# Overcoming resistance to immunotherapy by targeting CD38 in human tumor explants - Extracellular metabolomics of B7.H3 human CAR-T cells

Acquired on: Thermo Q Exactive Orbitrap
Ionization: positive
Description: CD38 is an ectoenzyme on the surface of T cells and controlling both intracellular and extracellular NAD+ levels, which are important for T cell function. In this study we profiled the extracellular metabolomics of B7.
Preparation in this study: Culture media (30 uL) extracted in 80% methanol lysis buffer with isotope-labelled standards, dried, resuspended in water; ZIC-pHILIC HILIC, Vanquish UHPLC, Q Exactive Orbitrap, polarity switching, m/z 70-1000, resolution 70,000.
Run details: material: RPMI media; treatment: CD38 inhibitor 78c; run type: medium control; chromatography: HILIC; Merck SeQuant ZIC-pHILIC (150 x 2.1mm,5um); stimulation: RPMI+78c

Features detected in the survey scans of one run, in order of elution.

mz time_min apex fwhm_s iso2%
244.191 2.11 1.0e6 8 -
313.237 2.11 6.5e5 5 -
349.183 2.11 6.4e5 5 -
163.075 2.11 5.8e5 13 -
432.311 2.13 2.6e6 10 -
226.180 2.13 2.3e6 7 -
533.326 2.13 1.8e6 8 -
414.300 2.13 1.7e6 10 -
263.121 2.13 1.5e6 8 -
371.227 2.13 9.0e5 8 -
381.167 2.13 8.2e5 8 -
467.348 2.13 6.3e5 9 -
334.938 2.13 5.2e5 5 -
167.118 2.13 5.0e5 9 -
255.159 2.13 4.1e5 8 -
703.574 2.13 4.0e5 10 -
454.164 2.13 3.4e5 15 -
135.102 2.15 3.4e6 6 -
253.143 2.15 2.2e6 7 -
321.090 2.15 2.1e6 7 -
232.108 2.15 1.1e6 9 -
280.165 2.15 1.1e6 13 -
151.050 2.15 1.1e6 6 -
250.155 2.15 9.1e5 8 -
211.144 2.15 8.7e5 6 -
230.092 2.15 8.2e5 8 -
231.149 2.15 7.4e5 20 -
368.095 2.15 6.4e5 5 -
259.154 2.15 5.8e5 5 -
209.092 2.15 5.6e5 27 -
275.139 2.15 5.5e5 11 -
326.134 2.15 5.4e5 6 -
117.091 2.15 4.8e5 6 -
193.134 2.15 4.7e5 13 -
161.092 2.15 4.7e5 6 -
293.113 2.15 4.3e5 5 -
212.101 2.17 1.7e6 6 -
339.155 2.17 1.5e6 6 -
225.123 2.17 1.3e6 7 -
233.124 2.17 1.3e6 6 -
190.098 2.17 1.3e6 7 -
315.264 2.17 9.5e5 5 -
534.313 2.17 9.2e5 6 -
510.320 2.17 8.5e5 6 -
226.071 2.17 8.1e5 8 -
207.124 2.17 7.5e5 13 -
231.124 2.17 7.5e5 9 -
316.248 2.17 6.2e5 7 -
326.198 2.17 5.7e5 6 -
293.149 2.17 5.1e5 15 -
313.176 2.17 4.9e5 20 -
192.066 2.17 4.7e5 6 -
245.186 2.17 4.7e5 5 -
578.338 2.17 4.3e5 6 -
330.096 2.17 4.1e5 9 -
230.129 2.17 3.9e5 7 -
281.150 2.17 3.7e5 12 -
231.113 2.19 2.1e6 12 -
490.286 2.19 1.7e6 6 -
235.118 2.19 1.2e6 6 -
198.113 2.19 1.2e6 13 -
305.157 2.19 1.1e6 7 -
155.118 2.19 9.1e5 8 -
263.113 2.19 8.7e5 7 -
229.155 2.19 8.2e5 7 -
212.165 2.19 7.3e5 13 -
152.107 2.19 7.0e5 14 -
482.160 2.19 6.1e5 6 -
299.148 2.19 5.4e5 8 -
204.102 2.19 4.9e5 5 -
298.149 2.19 4.5e5 5 -
135.081 2.19 4.4e5 7 -
235.054 2.19 4.4e5 8 -
245.103 2.19 4.3e5 11 -
266.150 2.19 4.2e5 7 -
315.133 2.19 4.2e5 9 -
293.095 2.19 4.0e5 8 -
169.086 2.19 3.9e5 28 -
230.139 2.19 3.4e5 20 -
265.155 2.19 3.3e5 8 -
261.131 2.21 3.0e6 7 -
545.207 2.21 2.9e6 6 -
193.097 2.21 2.8e6 18 -
466.201 2.21 2.8e6 7 -
402.233 2.21 2.5e6 6 -
170.118 2.21 2.5e6 16 -
446.260 2.21 2.3e6 5 -
274.107 2.21 2.3e6 6 -
151.087 2.21 2.1e6 10 -
249.124 2.21 1.8e6 7 -
133.086 2.21 1.7e6 14 -
177.112 2.21 1.6e6 15 -
287.233 2.21 1.4e6 7 -
174.149 2.21 1.3e6 9 -
288.217 2.21 1.2e6 6 -
466.316 2.21 1.1e6 7 -
281.095 2.21 1.1e6 7 -
282.172 2.21 1.0e6 3 -
265.130 2.21 1.0e6 13 -
237.160 2.21 9.2e5 8 -
220.043 2.21 8.4e5 7 -
390.088 2.21 8.1e5 8 -
222.113 2.21 7.3e5 13 -
200.145 2.21 7.1e5 9 -
261.123 2.21 6.9e5 12 -
302.233 2.21 6.9e5 6 -
300.217 2.21 6.5e5 5 -
198.149 2.21 5.8e5 5 -
184.170 2.21 4.9e5 6 -
307.129 2.21 4.9e5 5 -
235.133 2.21 4.7e5 8 -
297.102 2.21 4.3e5 7 -
167.107 2.21 4.3e5 13 -
126.091 2.21 3.9e5 30 -
277.105 2.21 3.8e5 7 -
221.092 2.21 3.7e5 10 -
300.183 2.21 3.7e5 7 -
301.118 2.21 3.7e5 10 -
430.295 2.21 3.4e5 5 -
247.119 2.23 2.1e6 14 -
325.103 2.23 1.5e6 10 -
225.087 2.23 1.2e6 13 -
566.136 2.23 9.9e5 8 -
262.151 2.23 9.4e5 8 -
341.171 2.23 8.2e5 22 -
347.103 2.23 8.0e5 17 -
248.103 2.23 7.5e5 21 -
291.134 2.23 7.2e5 9 -
174.113 2.23 7.1e5 24 -
191.092 2.23 7.0e5 13 -
278.114 2.23 5.9e5 37 -
165.102 2.23 5.9e5 10 -
270.155 2.23 5.8e5 6 -
234.097 2.23 4.9e5 9 -
168.078 2.23 4.0e5 10 -
101.071 2.23 4.0e5 14 -
235.108 2.23 3.2e5 16 -
476.092 2.25 8.5e5 9 -
128.107 2.25 6.8e5 44 -
206.045 2.25 6.4e5 15 -
244.081 2.25 4.9e5 15 -
294.108 2.25 4.8e5 17 -
631.243 2.25 4.2e5 7 -
276.098 2.25 4.1e5 15 -
215.139 2.27 3.0e6 28 -
358.207 2.27 1.6e6 13 -
178.097 2.27 1.2e6 13 -
253.128 2.27 1.1e6 15 -
215.085 2.27 9.2e5 10 -
162.076 2.27 7.9e5 16 -
220.108 2.27 5.7e5 21 -
172.116 2.27 5.2e5 52 -
284.133 2.27 5.2e5 8 -
187.144 2.27 5.1e5 15 -
271.165 2.27 4.4e5 17 -
227.139 2.29 1.1e6 37 -
279.097 2.29 1.0e6 22 -
185.064 2.29 9.7e5 13 -
274.201 2.29 8.5e5 16 -
158.081 2.29 8.5e5 14 -
194.118 2.29 7.2e5 95 -
180.066 2.29 6.4e5 18 -
383.226 2.29 4.5e5 23 -
125.107 2.29 4.1e5 25 -
365.215 2.29 3.4e5 27 -
145.076 2.29 3.4e5 18 -
274.092 2.31 1.4e6 13 -
159.092 2.31 1.2e6 12 -
194.085 2.31 6.1e5 12 -
219.086 2.31 5.5e5 10 -
269.113 2.33 6.7e5 20 -
200.055 2.34 8.8e5 12 -
152.082 2.34 8.0e5 20 -
183.113 2.36 1.9e6 30 -
212.149 2.36 1.6e6 15 -
169.061 2.36 1.4e6 13 -
166.050 2.36 9.8e5 16 -
139.123 2.36 8.9e5 14 -
153.102 2.36 7.0e5 16 -
186.113 2.36 6.9e5 41 -
133.076 2.36 6.5e5 23 -
175.119 2.36 5.9e5 45 -
279.159 2.36 4.8e5 56 -
211.045 2.36 4.3e5 22 -
216.142 2.36 3.8e5 25 -
140.034 2.36 3.6e5 9 -
217.105 2.38 2.0e6 15 -
181.097 2.38 1.6e6 13 -
144.048 2.38 1.3e6 12 -
270.108 2.38 1.2e6 18 -
104.107 2.38 1.0e6 64 -
241.082 2.38 8.9e5 23 -
234.078 2.38 8.8e5 31 -
156.077 2.38 8.6e5 43 -
142.061 2.38 8.1e5 12 -
233.103 2.38 7.5e5 13 -
154.050 2.38 6.0e5 20 -
274.128 2.38 5.5e5 13 -
152.047 2.38 5.4e5 115 -
196.097 2.38 5.4e5 21 -
